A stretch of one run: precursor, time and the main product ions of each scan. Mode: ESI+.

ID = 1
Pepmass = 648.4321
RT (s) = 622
- 648.4321;999
- 329.1525;34
- 123.0402;29
- 197.0744;25
- 181.0809;23
- 645.5402;21
- 195.0954;18
- 137.0550;17
- 209.0737;15
- 211.0896;14
- 237.1071;14
- 179.0663;13
- 313.1604;13
- 585.5076;12
- 221.1117;11
- 646.5289;11
- 267.1157;11
- 295.1455;10
- 251.1230;10
- 255.1152;10
- 645.4144;10
- 158.9622;9
- 646.5020;9
- 279.1198;8
- 253.1338;8
- 183.0588;8
- 341.1481;8
- 155.0668;8
END

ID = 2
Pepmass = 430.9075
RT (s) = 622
- 158.9605;999
- 90.9749;543
- 226.9477;541
- 429.3119;223
- 123.0392;203
- 223.0890;169
- 197.0755;165
- 184.8866;140
- 255.1156;125
- 209.0744;89
- 429.1599;85
- 210.0817;75
- 124.0424;74
- 137.0529;73
- 237.1044;73
- 165.0514;72
- 211.0886;71
- 183.0587;65
- 181.0772;61
- 193.0791;60
- 207.0955;59
- 375.2086;59
- 146.9992;57
- 295.1423;57
- 121.0612;54
- 428.2203;53
- 179.0673;51
- 295.1051;51
END

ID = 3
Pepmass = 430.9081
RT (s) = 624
- 158.9614;999
- 90.9754;758
- 226.9480;477
- 123.0381;275
- 209.0754;222
- 197.0749;210
- 184.8832;158
- 429.2453;139
- 267.1145;133
- 429.2872;119
- 223.0908;118
- 137.0520;109
- 281.1293;101
- 165.0881;89
- 429.1734;88
- 165.0492;86
- 239.1169;82
- 233.1128;78
- 319.1846;78
- 375.2111;78
- 221.1095;74
- 255.1122;72
- 179.0663;72
- 181.0778;69
- 163.0710;67
- 375.2406;67
- 211.0922;65
- 237.1038;62
END

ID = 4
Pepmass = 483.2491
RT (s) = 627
- 481.2524;999
- 123.0402;661
- 237.1064;421
- 181.0800;361
- 137.0542;290
- 209.0741;250
- 223.0912;245
- 193.0799;233
- 291.1521;188
- 295.1470;185
- 483.2535;177
- 197.0752;166
- 235.1245;165
- 221.1096;155
- 195.0963;152
- 179.0655;151
- 351.1746;149
- 121.0610;139
- 255.1190;138
- 253.0963;133
- 163.0698;132
- 251.1232;131
- 335.1806;130
- 277.1377;126
- 296.1560;125
- 253.1378;117
- 164.0766;115
- 235.0898;101
END

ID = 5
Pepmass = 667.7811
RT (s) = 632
- 667.7809;999
- 123.0398;62
- 226.9486;53
- 329.1524;40
- 193.0806;31
- 181.0805;30
- 237.1065;29
- 648.0963;29
- 158.9613;29
- 209.0749;26
- 307.1498;24
- 255.1195;23
- 137.0556;23
- 293.1334;23
- 195.0958;21
- 177.0834;21
- 251.1241;20
- 197.0754;20
- 665.4252;18
- 179.0640;18
- 351.1711;17
- 295.1480;16
- 223.0913;16
- 253.1036;15
- 309.1618;15
- 267.1176;15
- 365.1882;15
- 221.1089;14
END

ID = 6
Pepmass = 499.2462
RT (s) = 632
- 158.9624;999
- 123.0402;692
- 226.9482;567
- 181.0815;538
- 255.1174;458
- 237.1066;453
- 295.1470;354
- 90.9751;330
- 209.0752;323
- 137.0543;311
- 253.1018;268
- 195.0981;265
- 183.0595;256
- 197.0766;246
- 499.2496;237
- 497.2597;230
- 223.0906;228
- 235.1287;206
- 267.1148;204
- 251.1222;203
- 179.1016;202
- 496.8255;198
- 221.1128;197
- 369.1797;189
- 193.0812;184
- 163.0702;161
- 496.3224;155
- 211.0926;150
END

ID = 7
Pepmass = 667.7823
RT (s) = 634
- 667.7819;999
- 226.9489;21
- 195.0965;20
- 123.0397;20
- 181.0824;16
- 221.1136;15
- 329.1522;14
- 211.0918;14
- 251.1228;13
- 237.1021;13
- 209.0756;12
- 137.0541;12
- 158.9644;11
- 197.0748;10
- 235.1308;10
- 179.0665;10
- 255.1162;10
- 193.0825;10
- 253.1016;9
- 665.5323;9
- 665.3768;9
- 90.9756;9
- 665.3438;9
- 323.1418;8
- 293.1692;7
- 295.1510;7
- 665.3054;7
- 311.1467;7
END

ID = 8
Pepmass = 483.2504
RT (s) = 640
- 481.2542;999
- 123.0399;639
- 181.0813;476
- 237.1056;466
- 295.1493;315
- 195.0975;279
- 221.1116;235
- 137.0554;228
- 121.0619;224
- 223.0913;222
- 209.0761;202
- 163.0733;192
- 177.0849;189
- 193.0811;182
- 483.2573;179
- 293.1331;169
- 179.0653;168
- 277.1377;166
- 251.1209;161
- 183.0602;159
- 205.0807;152
- 239.0853;151
- 164.0754;148
- 235.1257;143
- 165.0510;128
- 197.0775;127
- 255.1205;125
- 179.1007;125
END

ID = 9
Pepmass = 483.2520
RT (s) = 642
- 481.2582;999
- 123.0395;494
- 237.1056;489
- 181.0809;460
- 223.0912;326
- 137.0563;297
- 221.1112;265
- 121.0610;263
- 179.0663;255
- 193.0804;254
- 483.2505;248
- 295.1496;235
- 195.0973;228
- 165.0498;212
- 351.1735;193
- 293.1303;192
- 183.0599;184
- 163.0719;166
- 253.1366;158
- 235.1275;147
- 277.1374;146
- 191.0657;144
- 307.1494;142
- 253.0993;139
- 309.1590;130
- 209.0755;130
- 265.1001;126
- 211.0890;122
END

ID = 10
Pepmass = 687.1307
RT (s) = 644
- 687.1297;999
- 685.4299;85
- 123.0406;66
- 685.5699;48
- 181.0807;45
- 197.0776;36
- 329.1548;35
- 255.1167;33
- 137.0557;31
- 685.3555;30
- 670.9366;27
- 671.1880;26
- 667.7848;25
- 671.4400;24
- 237.1068;24
- 385.1779;23
- 668.1087;22
- 311.1495;21
- 183.0596;19
- 269.1276;18
- 325.1588;18
- 683.5568;17
- 323.1453;17
- 179.0643;16
- 195.0966;15
- 211.0911;15
- 209.0740;15
- 226.9501;15
END

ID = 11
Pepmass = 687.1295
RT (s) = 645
- 687.1292;999
- 685.4352;70
- 685.5626;39
- 123.0403;36
- 255.1178;35
- 329.1557;34
- 209.0777;26
- 685.3665;24
- 137.0561;23
- 627.5728;23
- 181.0798;20
- 197.0776;19
- 195.0956;19
- 237.1061;19
- 385.1802;19
- 193.0791;18
- 226.9500;16
- 311.1427;14
- 671.1807;14
- 164.0774;14
- 369.1883;13
- 381.1826;12
- 158.9615;12
- 667.7831;11
- 383.1602;11
- 223.0930;11
- 399.1922;11
- 670.9283;11
END

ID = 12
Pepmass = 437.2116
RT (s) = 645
- 123.0396;999
- 193.0823;509
- 179.0657;496
- 177.0861;448
- 209.0747;438
- 223.0916;409
- 251.1224;375
- 237.1060;316
- 195.0982;305
- 163.0716;300
- 181.0805;292
- 251.0859;288
- 435.1872;287
- 435.2639;270
- 253.1012;258
- 197.0759;252
- 207.0961;244
- 435.3000;240
- 184.8862;233
- 235.1263;230
- 137.0542;229
- 121.0607;227
- 265.1012;215
- 221.1158;214
- 179.1022;209
- 309.1294;209
- 277.1353;205
- 164.0752;201
END

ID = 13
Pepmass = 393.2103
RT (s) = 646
- 393.2062;999
- 391.2415;129
- 391.1967;79
- 237.1075;71
- 335.1808;67
- 209.0749;57
- 279.1534;53
- 223.0889;46
- 193.0836;46
- 391.3083;46
- 191.0635;43
- 333.1604;43
- 205.0813;42
- 207.0949;41
- 90.9756;39
- 277.1371;36
- 132.9853;35
- 177.0858;35
- 333.2011;33
- 267.1172;32
- 123.0404;31
- 259.1212;31
- 181.0811;29
- 163.0677;28
- 221.1135;28
- 307.1488;28
- 165.0849;28
- 179.0651;28
END

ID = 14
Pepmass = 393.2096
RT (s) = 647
- 393.2073;999
- 391.2050;146
- 335.1790;128
- 223.0912;97
- 263.1595;81
- 237.1067;79
- 333.1631;78
- 209.0768;72
- 193.0820;60
- 391.2803;56
- 235.1288;52
- 221.1134;52
- 333.1984;51
- 137.0547;46
- 249.1074;44
- 179.0686;44
- 207.1003;43
- 181.0808;41
- 333.2812;37
- 265.1003;35
- 191.0300;35
- 153.0514;34
- 267.1193;33
- 123.0412;32
- 275.1595;32
- 251.0852;31
- 277.1729;31
- 182.0869;30
END

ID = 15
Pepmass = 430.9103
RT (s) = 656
- 158.9622;999
- 90.9761;560
- 209.0758;316
- 226.9486;294
- 123.0399;272
- 223.0937;221
- 429.3163;197
- 295.1121;162
- 255.1181;139
- 429.2446;129
- 137.0576;118
- 179.0636;108
- 124.0461;104
- 197.0782;104
- 283.1107;95
- 267.1181;90
- 373.2281;86
- 295.1483;75
- 193.0816;74
- 313.1585;74
- 345.1559;74
- 211.0922;73
- 296.1545;71
- 281.1391;71
- 311.2874;70
- 297.1292;69
- 181.0806;64
- 227.0204;64
END

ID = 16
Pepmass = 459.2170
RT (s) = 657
- 123.0409;999
- 255.1174;519
- 137.0560;507
- 197.0763;485
- 181.0826;321
- 183.0604;287
- 179.0654;246
- 237.1091;239
- 457.2403;223
- 211.0936;208
- 195.0951;193
- 165.0493;189
- 221.1154;183
- 267.1179;177
- 269.1349;171
- 459.2166;170
- 223.0932;169
- 251.1251;150
- 457.3314;149
- 235.1250;129
- 271.1104;127
- 209.0760;123
- 295.1469;121
- 253.1028;119
- 191.0275;118
- 124.0451;116
- 325.1625;115
- 249.1070;110
END

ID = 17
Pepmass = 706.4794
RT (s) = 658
- 706.4789;999
- 123.0402;43
- 226.9507;36
- 255.1170;25
- 158.9617;23
- 197.0786;21
- 237.1079;19
- 181.0810;18
- 329.1558;18
- 387.2002;17
- 209.0758;13
- 253.1338;12
- 325.1587;12
- 138.0616;11
- 239.0849;11
- 251.1234;11
- 703.4659;11
- 132.9860;11
- 223.0916;11
- 137.0542;10
- 703.4216;10
- 381.1894;9
- 195.0974;9
- 253.1014;9
- 193.0804;9
- 362.9273;9
- 267.1220;9
- 179.0651;9
END

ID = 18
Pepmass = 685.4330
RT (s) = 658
- 685.4315;999
- 123.0406;15
- 209.0766;13
- 137.0553;11
- 329.1537;10
- 181.0813;9
- 323.1465;8
- 683.3253;8
- 253.1372;8
- 267.1182;7
- 255.1171;7
- 195.0976;7
- 683.6076;7
- 237.1062;7
- 251.1236;7
- 197.0777;6
- 683.3644;6
- 179.0674;6
- 221.1121;5
- 307.1516;5
END

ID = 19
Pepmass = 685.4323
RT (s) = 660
- 685.4319;999
- 123.0399;9
END

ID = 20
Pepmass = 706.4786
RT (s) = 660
- 706.4780;999
- 226.9500;28
- 123.0411;18
- 255.1186;14
- 181.0819;13
- 158.9620;13
- 137.0566;12
- 703.4487;10
- 209.0768;10
- 329.1538;9
- 341.1544;8
- 399.1940;8
- 237.1059;8
- 197.0748;7
- 703.7076;7
- 253.1029;7
- 200.9514;7
- 387.2053;7
- 703.9648;6
- 309.1699;6
- 138.0620;6
- 703.5699;6
- 313.1612;6
- 687.1247;6
- 295.1481;6
END

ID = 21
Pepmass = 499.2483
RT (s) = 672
- 158.9621;999
- 123.0407;875
- 181.0810;641
- 255.1165;504
- 237.1074;502
- 90.9759;468
- 226.9493;432
- 195.0975;410
- 235.1276;390
- 295.1505;342
- 137.0555;338
- 179.0661;315
- 251.1210;304
- 309.1626;304
- 193.0829;278
- 197.0750;277
- 177.0866;259
- 223.0942;257
- 211.0917;244
- 293.1323;230
- 497.2314;229
- 121.0621;222
- 497.2761;219
- 209.0785;213
- 496.3263;212
- 221.1107;209
- 351.1761;195
- 369.1906;190
END

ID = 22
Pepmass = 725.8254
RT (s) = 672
- 725.8262;999
- 685.4351;136
- 686.4368;60
- 137.0568;37
- 237.1070;28
- 123.0407;23
- 197.0769;17
- 181.0810;17
- 295.1474;16
- 267.1190;16
- 722.4803;15
- 723.4541;15
- 381.1879;14
- 723.3603;14
- 226.9505;14
- 193.0825;12
- 255.1162;12
- 723.0333;11
- 251.1195;11
- 706.8158;11
- 183.0608;11
- 253.1029;11
- 195.0991;10
- 179.0667;10
- 687.4332;10
- 329.1524;10
- 179.1027;10
- 311.1444;10
END

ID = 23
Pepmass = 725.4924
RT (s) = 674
- 725.4919;999
- 685.4330;114
- 686.4348;48
- 123.0404;22
- 181.0828;18
- 209.0779;18
- 137.0560;16
- 723.4588;16
- 197.0778;16
- 722.4805;16
- 237.1088;15
- 723.3563;15
- 223.0944;14
- 687.4396;13
- 221.1099;12
- 255.1191;12
- 329.1533;12
- 721.9687;11
- 369.1844;11
- 355.1681;11
- 723.5919;11
- 719.8246;10
- 311.1461;10
- 211.0919;10
- 345.1533;10
- 269.1327;9
- 722.2173;9
- 722.9707;8
END

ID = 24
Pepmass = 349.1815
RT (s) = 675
- 349.1811;999
- 293.1339;80
- 347.1730;60
- 291.1570;40
- 235.0913;37
- 235.1292;36
- 193.0829;33
- 347.2112;33
- 181.0817;31
- 347.2515;30
- 123.0414;29
- 291.1183;25
- 237.1051;23
- 163.0725;20
- 221.1107;19
- 195.1028;19
- 233.1134;18
- 179.0671;15
- 209.0778;15
- 289.1350;14
- 263.1600;13
- 289.1024;13
- 121.0632;12
- 277.1798;11
- 219.1337;11
- 295.1446;10
END

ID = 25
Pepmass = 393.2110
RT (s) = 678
- 393.2071;999
- 391.2413;120
- 391.2046;100
- 209.0756;98
- 335.1812;86
- 223.0934;86
- 163.0731;72
- 333.2022;71
- 193.0844;71
- 237.1081;57
- 235.1270;51
- 205.0804;48
- 335.2177;48
- 325.1607;44
- 333.1595;43
- 181.0816;43
- 333.1344;42
- 265.1014;40
- 219.1032;40
- 123.0388;40
- 132.9857;38
- 373.2367;38
- 195.0978;37
- 235.0950;37
- 195.0653;35
- 207.0993;34
- 137.0559;34
- 323.1435;34
END

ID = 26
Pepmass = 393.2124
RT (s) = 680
- 393.2069;999
- 391.2409;150
- 123.0406;134
- 193.0819;95
- 181.0809;93
- 391.1886;85
- 207.0982;85
- 209.0776;84
- 333.1647;84
- 223.0933;83
- 221.1130;70
- 263.1605;66
- 333.2013;64
- 335.1801;61
- 179.0668;60
- 335.1482;59
- 165.0866;56
- 177.0882;54
- 336.1942;53
- 335.2204;52
- 203.1032;51
- 277.1392;50
- 307.1464;50
- 163.0731;49
- 249.1073;49
- 235.0933;42
- 191.0689;41
- 237.1127;41
END

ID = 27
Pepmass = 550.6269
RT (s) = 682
- 550.6251;999
- 123.0403;105
- 181.0841;37
- 237.1094;35
- 255.1182;30
- 137.0564;29
- 193.0837;29
- 197.0757;27
- 221.1137;27
- 211.0939;26
- 209.0754;24
- 223.0910;23
- 179.0644;23
- 235.1250;22
- 191.0647;20
- 265.1020;20
- 195.0977;19
- 307.1475;19
- 329.1544;18
- 291.1520;16
- 253.1357;16
- 271.1103;15
- 293.1338;15
- 298.3417;15
- 251.1237;15
- 309.1278;14
- 279.1514;14
- 163.0697;14
END

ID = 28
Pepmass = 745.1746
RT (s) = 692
- 745.1736;999
- 123.0402;26
- 137.0556;16
- 195.0990;15
- 329.1582;15
- 743.6581;13
- 743.3869;13
- 226.9512;12
- 197.0767;12
- 181.0842;12
- 743.4967;10
- 385.1824;10
- 741.6183;10
- 739.9169;9
- 179.0631;9
- 253.1391;9
- 200.9526;9
- 255.1177;9
- 267.1180;9
- 742.6573;9
- 295.1478;8
- 193.0816;8
- 369.1874;8
- 441.2081;8
- 223.0922;7
- 741.6633;7
- 235.1266;7
- 251.1235;7
END

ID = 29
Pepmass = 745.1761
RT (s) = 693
- 745.1740;999
- 255.1182;17
- 385.1800;16
- 197.0779;14
- 253.1042;13
- 123.0394;13
- 137.0551;13
- 329.1565;13
- 743.5939;13
- 195.0965;13
- 226.9501;11
- 181.0805;11
- 209.0780;10
- 741.6786;9
- 237.1090;9
- 743.5161;8
- 387.1952;8
- 743.3784;8
- 345.1512;7
- 741.6193;7
- 742.6013;7
- 267.1185;7
- 734.4813;7
- 221.1155;7
- 742.6724;7
- 357.1493;7
- 369.1866;6
- 165.0518;6
END

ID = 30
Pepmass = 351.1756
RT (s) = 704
- 349.1813;999
- 351.1770;181
- 293.1355;96
- 181.0828;77
- 235.0892;71
- 123.0401;61
- 193.0825;59
- 179.0667;54
- 221.1156;53
- 221.0773;47
- 237.1091;46
- 223.0903;40
- 291.1169;38
- 291.1558;37
- 293.1666;35
- 209.0727;34
- 163.0724;34
- 235.1297;31
- 205.0831;31
- 103.0135;30
- 279.1569;29
- 291.1844;24
- 265.1343;22
- 281.1402;21
- 205.1112;20
- 191.0649;19
- 263.1219;19
- 217.0778;17
END

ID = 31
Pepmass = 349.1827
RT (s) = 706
- 349.1816;999
- 293.1363;64
- 291.1559;54
- 347.2155;47
- 235.0923;43
- 221.1127;37
- 235.1252;35
- 347.1804;34
- 293.1705;32
- 209.0747;31
- 347.2577;30
- 295.1472;30
- 123.0413;28
- 289.1385;26
- 181.0815;25
- 265.1004;24
- 275.1610;23
- 283.1152;22
- 261.1454;22
- 277.1389;19
- 211.0909;18
- 233.1129;17
- 279.1188;17
- 207.0966;17
- 291.2293;17
- 145.0252;15
- 191.0668;15
- 249.1422;15
END

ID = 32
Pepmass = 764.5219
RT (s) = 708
- 764.5235;999
- 123.0405;21
- 403.1901;20
- 197.0791;18
- 329.1573;18
- 387.1938;17
- 762.4822;16
- 181.0831;16
- 195.0982;16
- 237.1087;16
- 137.0566;15
- 255.1202;14
- 211.0926;13
- 226.9486;13
- 209.0766;12
- 253.1030;12
- 385.1791;12
- 267.1187;12
- 760.9228;11
- 183.0618;10
- 311.1462;10
- 443.2278;10
- 239.1259;10
- 383.1773;10
- 380.2393;9
- 221.1134;9
- 327.1349;9
- 313.1584;9
END

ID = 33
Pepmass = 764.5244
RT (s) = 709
- 764.5226;999
- 123.0410;31
- 197.0772;21
- 226.9499;21
- 181.0831;19
- 387.1973;16
- 137.0560;16
- 762.6332;16
- 255.1189;16
- 329.1529;14
- 311.1429;14
- 403.1902;12
- 762.4054;11
- 211.0948;11
- 179.0665;10
- 195.0982;10
- 761.3837;10
- 762.7725;10
- 237.1103;10
- 239.1224;10
- 251.1258;10
- 209.0762;9
- 369.1854;8
- 439.2281;8
- 443.2203;8
- 193.0815;8
- 179.1013;8
- 295.1505;8
END

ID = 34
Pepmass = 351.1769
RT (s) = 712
- 349.1819;999
- 351.1808;148
- 123.0411;93
- 293.1386;76
- 193.0820;76
- 181.0816;70
- 291.1553;69
- 209.0790;67
- 291.1208;66
- 221.1104;61
- 223.0941;59
- 237.1075;58
- 265.1373;49
- 235.1287;42
- 179.0654;42
- 235.0923;39
- 295.1441;37
- 293.1725;32
- 294.1366;32
- 125.0186;30
- 233.1147;29
- 163.0733;28
- 195.0565;28
- 195.0976;27
- 179.1041;26
- 217.0788;26
- 279.1549;26
- 321.1305;24
END

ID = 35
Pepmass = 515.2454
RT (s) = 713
- 123.0405;999
- 197.0768;561
- 255.1188;478
- 181.0820;447
- 209.0770;431
- 195.0995;415
- 183.0622;399
- 193.0823;322
- 251.1232;311
- 137.0562;308
- 179.0672;291
- 239.1263;245
- 512.5062;242
- 513.2646;241
- 121.0615;240
- 138.0616;222
- 223.0958;221
- 237.1091;214
- 239.0879;206
- 256.2636;199
- 267.1189;199
- 177.0889;175
- 283.2638;169
- 235.1298;169
- 295.1482;165
- 271.1139;154
- 283.1107;152
- 253.1007;151
END

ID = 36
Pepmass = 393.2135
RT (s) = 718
- 393.2086;999
- 391.1934;107
- 223.0942;105
- 391.2417;103
- 193.0820;79
- 209.0759;76
- 179.0680;59
- 391.2775;56
- 181.0832;54
- 221.1143;52
- 123.0401;51
- 333.1666;49
- 235.1289;48
- 163.0721;47
- 277.1388;46
- 333.1969;41
- 335.2192;40
- 335.1791;40
- 279.1592;35
- 153.0523;33
- 249.1065;33
- 207.0971;29
- 319.1897;28
- 179.1050;28
- 279.1198;28
- 307.1540;28
- 305.1343;28
- 205.0824;27
END

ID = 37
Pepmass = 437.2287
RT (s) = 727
- 437.2343;999
- 193.0838;87
- 123.0412;83
- 209.0777;64
- 435.2189;61
- 137.0567;58
- 181.0812;43
- 179.0677;42
- 435.2721;38
- 237.1080;36
- 184.8872;36
- 251.1240;36
- 179.1026;35
- 223.0975;33
- 249.1094;31
- 267.1212;30
- 121.0623;29
- 221.1125;29
- 207.0952;28
- 251.0883;27
- 379.2070;27
- 177.0874;26
- 323.1459;26
- 365.1916;26
- 309.1652;26
- 165.0515;25
- 265.0994;24
- 283.1095;24
END

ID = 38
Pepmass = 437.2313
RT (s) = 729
- 437.2352;999
- 123.0404;111
- 435.2224;72
- 193.0822;63
- 237.1081;44
- 181.0824;40
- 221.1126;37
- 184.8889;36
- 235.1297;34
- 267.1155;33
- 205.0806;32
- 307.1515;29
- 435.3048;28
- 209.0778;27
- 223.0923;27
- 309.1648;27
- 191.0655;26
- 197.0768;26
- 162.9966;25
- 293.1321;25
- 179.1017;25
- 211.0940;25
- 255.1138;24
- 367.1695;23
- 379.1705;23
- 177.0904;22
- 179.0665;22
- 219.0980;21
END

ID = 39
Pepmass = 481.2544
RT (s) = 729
- 481.2612;999
- 123.0407;103
- 181.0829;90
- 237.1097;81
- 195.0975;73
- 479.2573;60
- 223.0928;59
- 295.1520;55
- 179.0683;50
- 193.0826;44
- 479.2218;40
- 221.1148;38
- 235.1318;35
- 255.1180;34
- 209.0783;34
- 177.0878;34
- 165.0508;30
- 293.1336;30
- 351.1745;30
- 277.1392;29
- 349.1750;29
- 251.1224;27
- 197.0781;27
- 267.1180;27
- 293.1708;26
- 163.0718;25
- 125.0208;23
- 137.0567;23
END

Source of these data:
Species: Mus musculus
Acquired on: maXis
Preparation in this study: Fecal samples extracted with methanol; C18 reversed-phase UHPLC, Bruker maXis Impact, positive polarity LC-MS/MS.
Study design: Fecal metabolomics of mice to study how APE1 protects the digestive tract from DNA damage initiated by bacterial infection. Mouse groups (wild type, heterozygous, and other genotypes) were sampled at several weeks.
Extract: methanol
Method: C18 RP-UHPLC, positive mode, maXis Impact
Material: feces
Title: SEED Mouse Fecal
Keywords: mouse, fecal, SEED
Accession: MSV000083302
